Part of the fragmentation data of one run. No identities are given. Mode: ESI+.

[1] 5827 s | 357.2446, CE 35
341.3900 999
340.7446 21
310.0637 29
303.1558 26
289.0248 24
265.2501 200
251.2746 199
247.2484 75
210.7810 36
147.1230 25

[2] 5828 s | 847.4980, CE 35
829.3566 85
828.7265 68
803.3898 66
743.2855 999
699.3021 49
655.2716 61
639.3106 70
637.0484 150
611.1791 47
608.8907 52
525.3040 62
507.3583 70
441.1875 45
438.9402 49
374.9551 43
351.3717 126
329.3522 97
327.4080 126

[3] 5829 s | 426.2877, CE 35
409.1077 688
407.9962 999
385.2101 389
382.1044 71
378.3398 178
377.1762 252
367.0053 96
356.9004 64
352.8477 194
339.3555 180
281.2126 189
272.9131 75
267.2893 66
237.1055 199
181.0975 124
175.1613 154
156.9690 85
145.0360 361

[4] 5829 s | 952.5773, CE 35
936.2258 61
935.3564 999
831.1640 392
787.2918 48
727.6499 71
697.6690 58
639.1998 74
507.4203 48
477.6666 45
477.0343 42
433.0560 66
431.1067 50
418.7029 38
401.2621 48
399.2045 67
397.1272 67
335.8671 35
329.2892 173

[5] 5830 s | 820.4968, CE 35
803.2181 999
759.0633 31
741.3416 36
699.3364 771
655.3715 34
611.4714 37
595.2600 122
522.9725 27
477.0180 46
374.9094 27
373.3862 60
329.3294 96
312.9908 21
311.3305 21

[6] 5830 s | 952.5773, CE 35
936.4499 999
935.4619 316
917.4253 36
847.5322 75
844.9615 194
832.5065 281
831.3267 98
698.4861 122
590.4072 67
568.2219 223
521.9354 63
521.1290 40
478.2674 129
400.1110 27
397.1660 40
374.2690 54
370.9962 216
329.0220 106

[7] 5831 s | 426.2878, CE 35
409.1063 212
408.0714 999
391.4591 122
382.3502 78
378.2834 82
369.0276 68
365.2267 56
339.2633 130
312.2754 108
281.9765 126
281.1892 166
279.1373 58
263.2635 111
245.2860 137
196.9052 70
153.1289 134
147.1672 99
131.1276 68

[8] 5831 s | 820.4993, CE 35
803.2791 999
785.1987 23
715.2411 25
699.2504 706
655.4716 44
595.3524 102
521.4577 23
477.2485 46
460.6861 31
417.0388 26
353.1702 29
339.3890 21
329.3502 43
315.2733 25
311.3064 24

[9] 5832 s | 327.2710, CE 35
311.0774 20
310.2620 999
297.2215 79
292.2209 86
279.2154 23
250.2361 70
249.0985 28
228.0687 37
214.0600 54
213.1594 26
155.0491 30
129.9772 26

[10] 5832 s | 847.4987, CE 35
829.1337 140
828.2733 136
757.0489 182
743.2569 999
699.9830 68
655.6292 303
611.4234 108
593.5305 239
499.2343 65
488.9833 108
445.2566 331
375.3796 43
329.4084 61
312.8841 29

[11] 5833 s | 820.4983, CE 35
803.2810 999
715.3852 21
699.3131 553
696.9977 40
611.3441 26
595.1700 75
476.9839 62
373.1417 27
329.1005 36

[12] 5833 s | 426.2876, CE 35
411.4005 148
408.1507 999
402.8425 109
390.9474 183
385.8020 128
380.2370 149
369.2232 136
368.2421 93
339.3819 148
330.3850 117
314.2837 195
277.9016 197
267.2978 131
263.3016 224
257.0305 121
220.8583 109
203.2046 93
163.1490 97

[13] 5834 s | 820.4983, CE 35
804.2902 999
803.2953 877
760.5987 33
716.1923 47
700.2685 621
699.2587 661
697.4670 25
656.2635 45
611.4024 35
596.4697 23
595.2570 45
567.0179 31
478.3799 94
477.2703 92
397.1306 37
330.1074 39
329.3347 42
264.9220 51

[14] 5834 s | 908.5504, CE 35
893.2391 766
892.2766 999
848.3510 172
800.3611 206
789.6750 153
788.6758 136
778.0219 266
550.8064 75
478.3385 340
354.2011 62
330.2800 95
329.3151 255

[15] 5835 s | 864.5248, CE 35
847.3166 999
803.3642 46
743.2704 552
699.0989 40
655.0887 26
639.3524 38
521.2257 20
477.2190 61
373.2292 27
353.1979 29
329.2269 90
311.1479 24
251.0465 22

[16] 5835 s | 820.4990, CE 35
804.2048 999
803.2415 600
759.3408 48
700.2459 510
699.4175 410
681.1717 38
612.1936 26
596.2777 89
595.1659 49
522.0908 24
515.0115 29
478.3886 50
415.2935 21
373.2708 56
330.3447 26
329.2132 23
326.9307 35
311.2690 24

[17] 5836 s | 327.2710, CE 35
310.2252 999
297.1320 43
282.3063 79
279.1048 38
228.1436 55
227.1830 42
214.1610 58
200.0937 21
170.0437 24

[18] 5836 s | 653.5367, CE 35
635.5250 999
611.8372 26
609.6001 22
599.6072 20
595.3810 21
467.2095 20
443.3188 27
429.3680 25
389.7013 28
387.2438 107
265.3153 52
232.9501 35
219.2246 24

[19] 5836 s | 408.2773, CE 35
391.3463 491
377.2703 999
372.1991 501
358.1776 192
355.0809 165
341.3190 381
301.1069 128
289.1866 180
263.3105 115
259.1087 694
245.2626 158
213.2195 203
141.0433 252
126.9935 382

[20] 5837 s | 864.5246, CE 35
847.3568 999
803.3441 38
743.3254 402
699.4211 40
697.1123 20
655.3342 39
639.2563 81
595.4385 20
523.2708 26
477.2292 86
373.2585 29
329.3110 83

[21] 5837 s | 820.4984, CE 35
804.3228 999
803.3679 568
786.2426 21
759.5275 33
700.1958 656
699.1448 378
656.3210 86
612.3702 39
596.0840 26
595.1820 58
567.3126 30
521.8361 33
478.3847 60
477.3625 41
433.2490 29
355.1705 25
353.2549 24
329.1456 57

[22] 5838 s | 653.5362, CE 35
636.2419 70
635.5587 999
607.7320 21
473.4866 23
471.4356 22
453.4219 42
439.3276 42
403.3047 79
387.1968 53
383.2048 36

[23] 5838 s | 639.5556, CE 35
621.5192 619
611.9258 85
611.2698 364
604.1022 80
597.3069 680
590.5161 130
584.5460 226
487.2480 202
425.2900 164
389.2569 999
387.1837 436
371.4232 541
349.2331 254
329.2097 260
325.1927 126
222.9902 282
221.1639 97
219.2795 75

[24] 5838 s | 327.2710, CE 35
311.3619 25
310.1973 999
297.0612 22
292.1825 53
279.1687 47
250.1894 84
249.0267 23
227.9950 48
214.1520 26
213.2131 31
130.0787 21

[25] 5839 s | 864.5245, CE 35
847.2833 999
829.0060 24
803.1583 32
759.4397 43
743.2094 630
699.3720 49
655.1818 42
652.8472 34
639.2055 60
520.9740 48
477.1198 73
373.2163 49
353.1423 28
329.2753 54
313.3085 22
251.1893 28

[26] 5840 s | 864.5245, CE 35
848.3301 710
847.2815 999
759.3710 26
744.2512 476
743.2078 653
655.4803 31
640.3034 35
639.2184 52
567.6123 34
522.1701 24
520.8573 43
478.3275 46
477.2501 46
415.2983 31
373.3785 22
330.2943 59
329.1664 79
313.2571 22

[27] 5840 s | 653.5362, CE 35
636.3621 43
635.5479 999
600.3617 26
599.5903 35
596.7458 23
591.7744 38
471.4863 50
439.3043 36
425.2554 36
387.1031 75
383.4126 39
323.2922 44
249.2991 32

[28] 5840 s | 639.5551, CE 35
621.4421 553
611.4578 321
598.4153 196
595.4637 125
594.1865 72
583.3832 189
554.2164 63
407.0804 202
406.0788 105
389.2821 999
387.3397 163
385.3075 61
369.1913 96
319.0417 51
317.1594 77
231.0979 86
204.8715 91
201.1502 70

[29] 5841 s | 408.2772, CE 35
390.8644 452
389.9151 999
380.3578 276
372.9848 801
291.0974 683
247.2725 528
225.0902 645
220.0517 931
201.9081 353
197.2258 260

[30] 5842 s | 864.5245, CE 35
848.2488 659
847.3257 999
744.3712 378
743.2170 411
741.1900 32
656.3287 36
640.4145 93
639.3841 63
638.2507 30
608.5391 28
548.7321 28
523.1282 33
521.8929 26
478.2766 46
477.3992 61
330.3362 40
329.3157 67
309.0946 36

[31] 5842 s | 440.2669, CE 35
425.2707 136
423.2473 137
422.2000 999
405.0391 168
399.9081 97
390.7181 113
387.0080 195
357.2494 79
353.4058 215
351.1351 76
309.0688 80
297.3495 96
277.2446 127
245.2552 254
211.1974 108
177.0985 169
150.9887 99
132.9883 82

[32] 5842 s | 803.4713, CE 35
785.0287 86
759.2505 60
699.1562 999
687.9605 59
655.1546 93
625.6318 49
594.9535 139
521.2046 123
505.1899 101
477.3304 96
310.9135 239

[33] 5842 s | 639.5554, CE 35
621.5867 481
611.3834 295
603.1035 145
593.2586 69
585.8474 127
565.1874 51
521.0391 123
483.1146 66
439.1449 67
428.1923 41
407.0066 341
389.3040 999
387.7191 54
387.1136 380
326.3411 49
279.1816 157
218.9717 98
205.1413 58

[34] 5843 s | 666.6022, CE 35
649.2435 493
637.2838 485
620.8755 159
618.7440 611
581.6064 999
580.0099 425
535.0369 500
413.4017 373
398.0911 254
370.2377 330
310.2430 488

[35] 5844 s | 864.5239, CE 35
848.2535 999
847.1436 799
804.2623 54
803.2473 29
744.2339 560
743.2444 752
741.3387 40
655.2877 47
639.3572 121
611.8693 36
595.6226 34
566.9419 67
521.2726 40
478.4340 47
477.1459 159
330.2294 69
329.2017 157
309.3332 37

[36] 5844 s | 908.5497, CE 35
891.2250 646
878.3802 280
856.7849 124
787.1194 999
743.2053 212
520.4499 60
477.1747 286
419.0017 174
329.1987 267
313.2487 186

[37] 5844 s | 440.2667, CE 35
423.2661 256
421.8517 999
405.4242 392
404.7701 343
398.9931 301
387.0865 256
379.2660 321
355.2463 179
353.3248 780
327.2744 182
295.3054 195
277.2654 316
223.0128 188
219.0836 237
155.1345 151
149.0574 193
139.0522 212
133.0111 392

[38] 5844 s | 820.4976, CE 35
805.3958 662
804.2897 999
803.5915 64
787.2018 36
753.8948 41
701.4582 278
700.4522 400
699.7589 120
698.9554 161
681.3946 52
597.3342 53
595.3286 58
479.3370 117
478.4165 51
402.1240 46
374.0233 54
330.7943 72
267.0820 72

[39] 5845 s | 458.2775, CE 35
441.1663 693
440.3271 999
431.6818 176
430.7903 187
423.4133 149
421.1246 215
408.9879 197
368.0651 303
352.0915 230
346.3705 102
336.1967 168
321.3315 380
315.1464 310
311.1751 83
297.3718 149
187.0902 82
153.1449 95
147.1235 96

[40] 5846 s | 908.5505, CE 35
891.2416 999
847.0280 34
803.0903 30
787.2831 356
743.4438 31
699.3444 28
683.4401 31
654.6273 27
594.9297 56
592.9951 122
523.1954 85
520.5940 96
503.5007 36
477.2021 138
375.1780 20
373.3128 35
370.9423 39
329.1075 86

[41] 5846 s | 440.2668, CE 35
422.0624 999
405.0932 188
404.4677 109
387.0962 631
379.4237 366
369.3555 94
366.2200 106
356.9045 132
351.1508 112
313.1938 96
311.9379 181
281.1980 180
277.0788 149
265.2317 120
255.2641 96
203.1273 124
177.0634 92
157.1677 122

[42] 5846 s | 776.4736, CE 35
759.2880 999
758.6398 85
715.2320 56
655.3596 643
637.0196 20
551.2645 66
523.3764 32
520.7740 21
463.1058 25
329.4100 59
309.2872 26

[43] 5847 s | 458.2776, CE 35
441.0600 484
440.2257 999
409.0167 213
405.2480 95
401.2622 315
372.1196 133
331.3764 132
327.2566 86
315.3713 104
296.3456 161
295.3022 86
285.0468 98
261.1815 93
210.9345 162
204.9650 402
188.8326 295
186.9514 326
172.9409 157

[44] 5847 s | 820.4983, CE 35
805.1887 999
804.3047 577
785.8282 39
761.4003 77
701.9906 51
701.2255 420
700.5208 141
699.6298 122
698.2568 27
612.1978 28
597.2150 25
596.1735 42
595.1531 76
521.9370 99
478.7190 41
461.0911 52
371.1479 55
329.3731 35

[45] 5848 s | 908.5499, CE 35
891.2278 999
872.8428 48
803.3234 83
787.2056 746
759.4749 42
683.3781 81
636.5215 60
608.8436 77
521.1553 118
445.5164 86
417.1646 150
403.2124 66
382.8964 50
353.2686 189
329.1354 394
315.3757 42
312.7749 47
309.0219 114

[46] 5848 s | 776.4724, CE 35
759.2139 999
655.3356 520
551.3036 52
477.2859 31
329.2294 31
265.0642 24
251.2384 27

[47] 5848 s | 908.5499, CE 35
892.2525 999
891.3493 307
859.6882 65
835.5953 139
788.3745 363
656.4377 23
596.5511 81
568.3535 182
520.8751 23
478.7170 219
420.4332 20
397.2048 51
329.8776 42
309.3403 151
265.0579 51

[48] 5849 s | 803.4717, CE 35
784.5928 49
759.0195 70
714.9313 40
699.3513 999
662.4529 57
601.5695 42
595.1605 103
567.2544 53
507.1074 68
477.3526 173
415.4540 55
401.1710 106
374.9255 41
373.0743 47
353.1237 52
329.2389 125
313.2591 75
268.8718 70

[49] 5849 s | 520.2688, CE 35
489.1920 999
471.2797 23
369.1116 95
248.8538 31
209.1290 77

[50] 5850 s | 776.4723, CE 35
759.1779 999
655.1766 530
611.3237 29
567.3318 26
551.3325 60
477.2020 38
353.2631 24
329.2399 35

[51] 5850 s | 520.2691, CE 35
489.7641 55
489.0614 999
383.1714 49
369.2039 68
292.9537 46
280.9272 38

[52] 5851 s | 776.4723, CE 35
760.3581 999
759.5954 354
717.5825 22
716.1344 54
699.2815 22
656.3034 539
655.1777 260
612.1456 22
552.2375 125
551.0676 23
372.9388 24
311.3159 22

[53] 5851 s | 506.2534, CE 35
491.1168 24
489.4879 181
488.8828 999
456.0606 51
419.3925 80
390.3069 64
381.2233 36
369.1120 58
142.0096 22

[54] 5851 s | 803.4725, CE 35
785.4951 189
759.4072 30
699.2604 999
655.3785 217
595.5970 45
479.1002 68
477.2308 194
433.3923 33
401.0468 146
375.1652 198
329.0292 93
239.1719 59

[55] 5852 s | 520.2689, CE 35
489.2029 999
383.1382 25
369.2581 164
293.1918 32

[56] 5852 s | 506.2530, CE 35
489.1271 999
488.4595 141
476.2825 20
447.5083 66
369.2675 43
351.2305 25
327.3603 20
261.0232 83

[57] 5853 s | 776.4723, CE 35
760.3342 999
759.4290 168
656.2707 384
655.3441 145
552.2348 24
551.2867 50
507.1258 22
251.8781 28

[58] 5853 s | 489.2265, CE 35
471.3670 300
383.0974 999
369.1059 711
356.0593 60
323.3641 84
293.0867 299
271.1339 56
265.2058 127
247.0407 220
243.2200 60
228.9915 425
214.9936 71
209.1408 119
203.1438 153
194.0045 84
190.9251 90
172.8382 132
152.0444 65

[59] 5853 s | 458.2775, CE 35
441.3867 146
440.0288 892
417.4703 307
412.4698 130
409.2340 999
402.2086 251
374.1201 131
371.3934 143
293.2538 267
226.1534 156
199.0769 150

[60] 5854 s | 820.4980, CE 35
803.2639 999
699.2764 587
655.3126 35
611.2206 29
595.2287 53
507.1540 22
479.1469 21
477.2438 56
329.3209 52

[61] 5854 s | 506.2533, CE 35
489.2475 999
488.3720 240
475.1452 30
474.5005 30
455.9565 20
439.3252 22
369.1237 35
353.0741 27
286.1728 63
232.9042 29
135.9921 43

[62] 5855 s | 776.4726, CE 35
760.2624 999
759.1572 132
656.3254 368
655.3325 29
654.2108 30
637.9767 20
567.9589 90
551.6748 23
550.2842 45
519.0917 23
418.1868 26
328.9262 41
327.0187 23
310.8195 26

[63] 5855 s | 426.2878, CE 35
409.3014 344
408.4670 254
407.7675 999
395.1939 280
390.3716 388
381.3124 190
366.4314 118
357.3667 106
356.1348 280
339.0416 113
337.2429 91
332.3017 171
304.0751 128
299.1860 77
283.0023 122
265.2709 77
244.1630 85
159.1491 125

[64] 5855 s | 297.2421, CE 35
279.2385 999
257.0685 21
253.1517 37
239.1222 255
221.2662 63
219.2798 22
203.2109 27
196.9860 193
139.0664 145
135.0942 20
109.0529 38

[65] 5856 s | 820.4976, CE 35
803.3290 999
715.1075 21
699.2272 562
595.2278 72
520.8741 31
477.1723 36
373.2112 29
329.3180 59

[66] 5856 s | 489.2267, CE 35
484.1329 49
471.4909 456
425.4895 82
403.8834 199
383.1244 999
369.3067 264
350.1397 56
292.8980 329
265.1912 63
249.0966 50
246.9496 53
209.0722 92
207.0755 247
193.1779 46
191.1344 56
185.0307 71
173.1437 206
141.1677 50

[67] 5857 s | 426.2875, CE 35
409.1872 78
408.0726 999
395.3806 234
379.2773 90
377.1206 90
373.4027 46
365.0352 66
353.1848 156
334.3490 101
314.1288 140
289.0761 60
281.1686 107
271.0085 63
263.2869 112
219.1542 44
179.0513 51
163.1764 85
159.1213 75

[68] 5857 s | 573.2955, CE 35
554.5593 343
540.8087 55
539.5942 38
524.1429 57
523.0782 92
515.6524 109
489.1312 999
479.1859 25
456.4645 22
449.2882 153
417.4778 25
369.1240 120
348.1781 123
337.3816 167

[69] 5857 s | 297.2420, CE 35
279.1438 999
253.2098 21
239.2664 133
237.2917 36
233.2210 20
221.1328 44
211.0944 43
197.1501 103
138.9827 102
122.9498 32

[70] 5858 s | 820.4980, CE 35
803.1889 999
759.0048 23
699.2659 490
655.1896 21
611.0732 23
595.2385 31
520.9133 20
477.2939 64
373.2989 29
355.4109 20
329.3328 48

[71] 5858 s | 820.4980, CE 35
804.2558 999
803.2188 379
760.4732 35
716.1287 50
700.3632 677
699.2341 325
698.5179 122
681.7961 50
595.2244 34
522.9608 32
522.1746 75
477.2011 51
417.1210 29
396.9513 43
353.3770 33
329.3878 174
328.3282 35
311.2112 32

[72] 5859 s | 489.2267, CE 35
470.6867 119
429.3446 136
383.1177 999
369.1986 852
351.2532 58
293.0664 484
265.2513 81
263.1212 101
247.2117 212
232.7768 76
231.1416 61
229.1344 418
209.1180 317
206.9160 286
202.7583 75
199.0783 74
187.1381 136
156.9831 87

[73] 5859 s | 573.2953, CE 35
557.1978 32
556.3387 31
555.2172 254
546.5794 36
539.4026 32
537.5312 22
532.1014 25
517.4881 34
489.2083 999
485.5899 50
473.4823 39
455.7077 42
407.7018 51
383.1015 34
369.3875 22
325.3516 34
293.2196 103
291.2738 75

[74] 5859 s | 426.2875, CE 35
408.2823 999
389.9999 227
362.4343 136
357.0807 187
339.2915 273
326.1735 176
281.7849 569
269.8534 134
186.9574 122
120.8975 176

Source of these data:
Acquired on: LTQ-FT (Thermo Fisher Scientific)
Run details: a blank or control run
Study: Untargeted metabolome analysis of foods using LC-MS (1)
